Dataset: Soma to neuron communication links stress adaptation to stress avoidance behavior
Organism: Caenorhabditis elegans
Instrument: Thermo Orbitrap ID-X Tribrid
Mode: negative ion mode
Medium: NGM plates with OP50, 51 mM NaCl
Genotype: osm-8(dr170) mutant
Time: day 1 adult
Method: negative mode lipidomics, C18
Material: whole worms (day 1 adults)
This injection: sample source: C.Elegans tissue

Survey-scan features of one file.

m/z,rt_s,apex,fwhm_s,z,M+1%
758.4707,1108,4.7e4,17,2,84
283.2558,1109,4.4e4,17,-,-
771.4783,1111,1.3e5,11,2,128
385.2959,1111,3.7e4,97,-,-
949.7584,1112,5.6e4,11,1,82
817.6190,1112,4.8e4,21,-,-
454.1928,1112,4.6e4,139,-,-
311.1136,1112,3.9e4,85,-,-
589.3230,1112,3.8e4,18,-,-
341.9659,1112,3.7e4,18,-,-
824.6071,1114,2.6e5,6,1,58
707.5830,1114,2.0e5,9,1,64
697.6098,1114,2.0e5,8,-,-
786.6612,1114,1.9e5,6,-,-
876.6477,1114,1.1e5,6,-,-
702.5967,1114,1.1e5,8,-,-
385.2230,1114,5.7e4,117,-,-
651.6040,1114,4.6e4,23,-,-
383.2437,1114,4.6e4,142,-,-
448.2269,1114,4.0e4,9,-,-
415.1607,1114,3.9e4,46,-,-
301.0929,1114,3.7e4,97,-,-
986.7575,1115,1.5e5,5,-,-
992.7678,1115,8.2e4,15,1,53
501.3068,1115,4.4e4,201,-,-
353.1604,1115,4.2e4,94,-,-
283.0287,1115,4.1e4,50,-,-
411.3115,1115,4.1e4,12,-,-
517.2286,1115,3.7e4,9,-,-
759.6464,1119,1.9e5,6,-,-
954.7520,1120,2.1e5,8,1,64
271.9404,1120,3.9e4,61,-,-
652.6243,1122,1.0e5,6,-,-
901.7374,1122,5.3e4,8,-,-
1493.9494,1122,5.3e4,12,1,95
832.4795,1123,1.4e5,6,-,-
476.2582,1123,4.2e4,11,-,-
786.6612,1125,2.6e5,6,1,50
756.6513,1125,1.5e5,6,-,-
634.6124,1125,1.1e5,6,-,-
387.0260,1125,1.1e5,84,-,-
778.6171,1125,1.0e5,6,-,-
748.6066,1125,7.5e4,6,-,-
399.1659,1125,5.5e4,32,-,-
591.3024,1125,5.3e4,63,-,-
436.1823,1125,5.2e4,139,-,-
551.2710,1125,5.1e4,92,-,-
297.0968,1125,4.4e4,61,-,-
360.1743,1125,3.9e4,150,-,-
388.2057,1125,3.8e4,100,-,-
814.6325,1126,2.4e5,8,1,54
265.0482,1126,3.9e4,38,-,-
732.6277,1128,2.6e5,6,-,-
856.6331,1128,1.7e5,6,-,-
838.6749,1128,1.3e5,8,-,-
818.6873,1128,7.2e4,6,-,-
315.2177,1128,4.0e4,110,-,-
485.2754,1128,3.8e4,24,-,-
359.2437,1128,3.7e4,23,-,-
759.4781,1129,1.2e5,12,2,98
695.5829,1129,1.1e5,9,1,33
1006.7833,1129,6.4e4,23,1,96
1002.7519,1131,1.3e5,6,1,78
415.2700,1131,4.1e4,122,-,-
465.4675,1132,2.1e5,8,-,-
968.7677,1132,1.5e5,6,1,69
529.2651,1132,3.7e4,18,-,-
665.5725,1134,2.6e5,6,1,50
772.4862,1135,2.2e5,11,2,97
980.7676,1135,1.7e5,12,1,67
1030.7820,1135,1.5e5,8,1,67
358.1951,1138,3.8e4,122,-,-
297.0472,1140,1.1e5,6,-,-
828.6483,1141,1.0e5,9,1,42
1016.7679,1143,2.1e5,8,1,72
773.6621,1143,1.4e5,6,-,-
1004.7676,1143,7.9e4,12,1,59
938.7579,1143,6.1e4,8,-,-
952.7726,1143,4.2e4,8,-,-
699.6257,1144,1.6e5,6,-,-
479.4832,1144,4.3e4,18,-,-
441.2857,1144,3.9e4,82,-,-
798.3945,1146,2.7e5,6,-,-
655.5882,1146,2.3e5,6,-,-
1495.9654,1146,9.2e4,12,1,88
728.5598,1146,3.8e4,26,-,-
968.7678,1147,2.1e5,9,1,58
305.0231,1147,1.6e5,160,-,-
317.9767,1147,7.5e4,195,-,-
367.0386,1147,5.5e4,73,-,-
820.6643,1149,2.1e5,6,-,-
838.6224,1149,2.0e5,9,-,-
800.6771,1149,1.8e5,6,1,60
258.1063,1149,4.5e4,125,-,-
711.6253,1151,1.4e5,9,-,-
783.6352,1151,4.3e4,9,-,-
561.2916,1151,3.9e4,43,-,-
261.1707,1151,3.7e4,166,-,-
964.7727,1152,1.8e5,6,1,69
773.6619,1152,1.5e5,5,-,-
760.4859,1152,1.1e5,14,2,111
376.1693,1152,3.8e4,128,-,-
854.6634,1154,1.2e5,11,1,53
940.7728,1154,6.9e4,6,1,71
992.7675,1154,6.7e4,15,-,-
1008.7990,1157,2.3e5,8,1,65
531.3174,1157,4.7e4,76,-,-
343.2488,1157,4.1e4,95,-,-
290.1326,1157,3.8e4,125,-,-
954.7522,1158,8.6e4,8,1,65
1042.7833,1158,5.9e4,9,-,-
773.4937,1160,1.7e5,12,2,122
990.7879,1160,6.7e4,21,1,68
274.1013,1160,4.0e4,76,-,-
272.1221,1161,4.8e4,126,-,-
316.9789,1161,3.8e4,131,-,-
728.6327,1163,2.5e5,6,-,-
834.6799,1163,1.3e5,6,-,-
755.6970,1163,1.0e5,6,-,-
1006.7830,1164,1.9e5,8,1,73
281.1032,1164,4.0e4,11,-,-
515.2497,1166,4.2e4,135,-,-
1017.8061,1166,4.1e4,8,-,-
1016.8038,1166,3.9e4,8,-,-
493.4989,1167,1.0e5,14,1,44
1497.9803,1167,6.1e4,15,1,97
1018.7828,1167,6.0e4,9,1,74
383.1709,1167,4.7e4,76,-,-
521.2603,1167,4.2e4,81,-,-
437.2391,1167,3.8e4,91,-,-
740.6771,1169,1.7e5,6,-,-
952.7727,1169,1.7e5,6,1,54
978.7884,1169,1.5e5,6,1,57
487.2183,1169,4.5e4,128,-,-
980.7674,1170,1.8e5,14,1,62
748.4864,1170,4.1e4,11,-,-
842.6635,1172,1.1e5,11,1,76
760.6585,1172,7.1e4,9,-,-
559.3123,1172,4.0e4,40,-,-
387.2750,1172,3.8e4,32,-,-
297.0472,1173,1.3e5,5,-,-
509.2603,1173,4.7e4,100,-,-
529.2652,1173,4.1e4,27,-,-
591.3022,1173,4.0e4,50,-,-
761.4938,1175,1.4e5,11,2,66
538.3492,1175,4.3e4,27,-,-
271.9404,1175,4.1e4,59,-,-
325.2748,1175,3.8e4,31,-,-
591.3387,1175,3.7e4,23,-,-
954.7881,1176,2.1e5,8,1,61
349.1866,1176,4.0e4,84,-,-
429.1764,1178,4.2e4,59,-,-
462.2425,1178,3.8e4,14,-,-
1022.8141,1180,2.1e5,8,1,61
774.5015,1180,1.2e5,9,2,89
263.9399,1180,3.7e4,9,-,-
968.7672,1181,1.7e5,6,1,66
583.5127,1181,1.2e5,6,-,-
1076.7873,1181,5.0e4,8,-,-
391.2336,1181,3.7e4,82,-,-
856.6791,1183,2.5e5,6,1,56
766.6926,1183,9.2e4,12,-,-
992.8040,1184,1.5e5,17,1,63
798.7186,1184,1.2e5,9,-,-
340.2936,1184,4.4e4,141,-,-
1020.7988,1186,1.4e5,11,1,63
297.0471,1186,1.4e5,6,-,-
1050.8077,1186,8.1e4,6,-,-
1044.7990,1186,6.0e4,6,-,-
473.2009,1186,4.7e4,91,-,-
494.5022,1186,4.6e4,11,-,-
416.2370,1186,3.9e4,35,-,-
826.4258,1187,2.0e5,6,-,-
754.6925,1187,1.1e5,9,-,-
1090.8023,1187,9.6e4,6,1,63
755.6957,1187,9.1e4,8,-,-
438.1980,1187,4.3e4,113,-,-
561.2918,1187,4.2e4,23,-,-
448.2269,1187,4.2e4,33,-,-
1032.7986,1190,8.1e4,12,1,55
1019.8225,1190,4.7e4,9,-,-
283.2744,1190,4.1e4,11,-,-
994.8190,1192,2.5e5,14,1,57
980.8041,1192,1.7e5,18,-,-
870.6949,1192,1.0e5,6,1,47
366.2705,1193,5.2e4,141,-,-
1052.8256,1195,8.0e4,6,-,-
762.5012,1195,4.5e4,9,-,-
313.0785,1196,2.4e5,6,-,-
1036.8287,1196,5.8e4,15,-,-
981.8074,1198,1.3e5,12,-,-
978.7879,1198,7.2e4,9,-,-
270.2156,1198,4.8e4,71,-,-
405.2859,1198,4.3e4,38,-,-
311.1687,1198,3.7e4,56,-,-
365.2671,1199,2.0e5,191,-,-
1034.8148,1201,8.0e4,8,-,-
285.0357,1201,4.4e4,122,-,-
768.7085,1202,1.5e5,8,-,-
325.1844,1202,4.0e4,47,-,-
